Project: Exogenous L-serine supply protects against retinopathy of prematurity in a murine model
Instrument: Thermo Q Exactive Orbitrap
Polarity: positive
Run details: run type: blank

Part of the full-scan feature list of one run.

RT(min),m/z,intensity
10.68,111.0805,6.8e3
10.68,140.0339,6.4e3
10.70,148.0963,2.7e4
10.70,308.0900,1.7e4
10.70,379.2368,7.2e3
10.70,202.9208,6.6e3
10.72,174.1595,2.4e4
10.72,122.0079,6.1e3
10.75,245.0232,4.5e4
10.75,384.1139,1.2e4
10.75,131.1176,6.1e3
10.77,291.0671,1.0e4
10.77,117.0676,8.8e3
10.77,137.9835,8.7e3
10.77,258.9457,7.6e3
10.77,84.6857,7.0e3
10.77,275.9269,6.4e3
10.79,198.1229,3.2e4
10.79,229.0674,2.3e4
10.79,75.0761,1.5e4
10.79,125.0596,6.1e3
10.82,171.0646,6.3e3
10.84,116.0485,1.2e4
10.86,325.0419,5.1e4
10.86,201.0861,6.6e3
10.86,222.0240,6.6e3
10.86,384.9798,6.5e3
10.88,347.0239,3.1e4
10.88,369.0058,1.4e4
10.91,97.0287,1.6e4
10.91,253.9450,6.4e3
10.93,147.0217,2.9e4
10.93,166.0527,2.0e4
10.93,686.0966,1.7e4
10.93,151.0749,1.4e4
10.93,151.0289,1.0e4
10.93,111.1169,7.1e3
10.93,113.0346,6.4e3
10.95,130.0649,1.9e4
10.95,542.0672,9.2e3
10.98,164.1357,6.2e3
11.00,174.1119,9.5e3
11.00,233.0623,8.1e3
11.00,139.0263,6.6e3
11.02,157.1331,2.7e4
11.02,78.9561,2.2e4
11.02,274.1862,1.0e4
11.04,122.0577,8.1e3
11.04,428.0355,6.3e3
11.04,235.1684,5.9e3
11.07,219.0968,1.5e4
11.07,218.9356,1.3e4
11.07,406.1308,1.1e4
11.07,240.9972,9.6e3
11.07,286.0407,7.7e3
11.07,187.1434,6.6e3
11.07,172.1690,6.3e3
11.09,277.0883,3.7e4
11.09,257.1849,2.8e4
11.09,263.0729,2.2e4
11.09,175.1072,1.9e4
11.09,160.0963,1.7e4
11.09,293.0622,1.6e4
11.09,162.9286,7.8e3
11.09,385.1771,7.1e3
11.09,150.0262,6.1e3
11.11,143.0813,8.7e3
11.11,94.0654,8.6e3
11.11,379.2368,6.5e3
11.11,234.9100,6.3e3
11.11,433.3300,6.3e3
11.11,420.3176,6.2e3
11.11,113.0346,6.0e3
11.14,332.9514,6.7e3
11.16,177.1268,5.9e3
11.18,185.1166,7.9e3
11.18,253.9978,6.7e3
11.18,115.0866,6.1e3
11.21,207.9974,3.4e4
11.21,214.0054,3.1e4
11.21,216.9840,2.9e4
11.21,272.9790,2.5e4
11.21,226.0368,2.3e4
11.21,227.0330,1.9e4
11.21,250.9971,1.6e4
11.21,229.9793,1.5e4
11.21,232.9578,1.3e4
11.21,85.0288,1.2e4
11.21,103.0585,1.2e4
11.21,274.9891,1.1e4
11.21,154.1333,1.1e4
11.21,294.9612,9.0e3
11.21,383.0397,8.2e3
11.21,330.9844,7.9e3
11.21,188.1023,6.6e3
11.21,248.0187,6.2e3
11.23,149.0570,2.9e4
11.23,154.0737,2.3e4
11.23,186.0156,1.7e4
11.23,140.0104,1.3e4
11.23,153.0766,1.2e4
11.23,249.0150,1.1e4
11.23,198.9426,7.2e3
11.25,233.1057,1.6e4
11.25,190.1259,6.3e3
11.28,122.1054,8.9e3
11.28,113.0539,7.0e3
11.30,145.0139,3.7e4
11.30,129.0657,1.5e4
11.30,204.9946,8.2e3
11.30,260.1958,7.4e3
11.30,159.0466,6.8e3
11.33,144.9507,3.8e4
11.33,185.9590,3.7e4
11.33,120.1018,1.9e4
11.33,135.0478,1.7e4
11.33,325.0040,1.5e4
11.33,139.0549,1.4e4
11.33,163.9772,1.3e4
11.33,201.9329,9.3e3
11.33,212.0212,9.1e3
11.33,324.0578,8.8e3
11.33,346.9861,7.3e3
11.35,254.9743,2.5e4
11.35,146.9481,1.7e4
11.35,149.0592,9.2e3
11.35,78.3584,7.1e3
11.35,147.1123,6.5e3
11.37,138.0578,4.0e4
11.37,144.9494,3.3e4
11.37,145.0127,3.3e4
11.37,378.1858,8.2e3
11.37,142.0860,5.9e3
11.40,194.1168,2.4e4
11.40,253.0073,2.1e4
11.40,145.1331,8.6e3
11.40,303.1176,8.1e3
11.40,173.0802,7.5e3
11.42,191.1100,8.0e3
11.44,290.0192,3.3e4
11.44,234.0241,2.5e4
11.44,279.0106,1.5e4
11.44,249.9979,1.4e4
11.44,130.0229,9.4e3
11.44,152.0216,9.3e3
11.44,131.0336,8.3e3
11.44,293.9907,6.0e3
11.46,216.0136,4.7e4
11.46,136.0478,1.8e4
11.46,148.0266,1.6e4
11.46,312.0011,1.5e4
11.46,237.9953,1.4e4
11.46,203.1382,7.5e3
11.46,229.1426,7.3e3
11.46,276.1068,6.6e3
11.46,93.0450,6.1e3
11.49,191.1018,2.5e4
11.49,148.0963,8.3e3
11.49,174.0755,6.4e3
11.51,247.1391,5.1e4
11.51,116.0342,3.9e4
11.51,137.0455,3.2e4
11.51,349.0532,1.5e4
11.51,213.0174,8.8e3
11.53,74.0242,4.9e4
11.53,145.0138,3.5e4
11.53,193.9818,2.6e4
11.53,156.0261,1.8e4
11.53,123.1167,8.6e3
11.55,199.9897,1.8e4
11.55,215.9637,1.1e4
11.55,188.1751,6.1e3
11.58,175.1183,2.9e4
11.58,164.0288,1.8e4
11.58,78.0676,1.4e4
11.58,107.0655,1.0e4
11.58,371.0351,8.5e3
11.58,506.0122,7.9e3
11.58,245.1850,7.3e3
11.58,185.1166,6.6e3
11.58,180.0026,6.0e3
11.58,160.0963,6.0e3
11.58,140.0814,5.9e3
11.60,297.0212,3.1e4
11.60,152.1065,6.6e3
11.60,156.1014,6.5e3
11.62,126.1024,8.1e3
11.62,471.9993,6.9e3
11.62,225.1953,6.1e3
11.65,144.0652,4.9e4
11.65,98.0603,1.4e4
11.65,96.0114,6.0e3
11.67,114.0550,3.3e4
11.67,184.0576,1.1e4
11.67,225.0936,7.6e3
11.67,229.1426,6.1e3
11.67,200.9738,5.9e3
11.72,183.0979,3.2e4
11.72,178.9920,2.3e4
11.72,160.9008,1.8e4
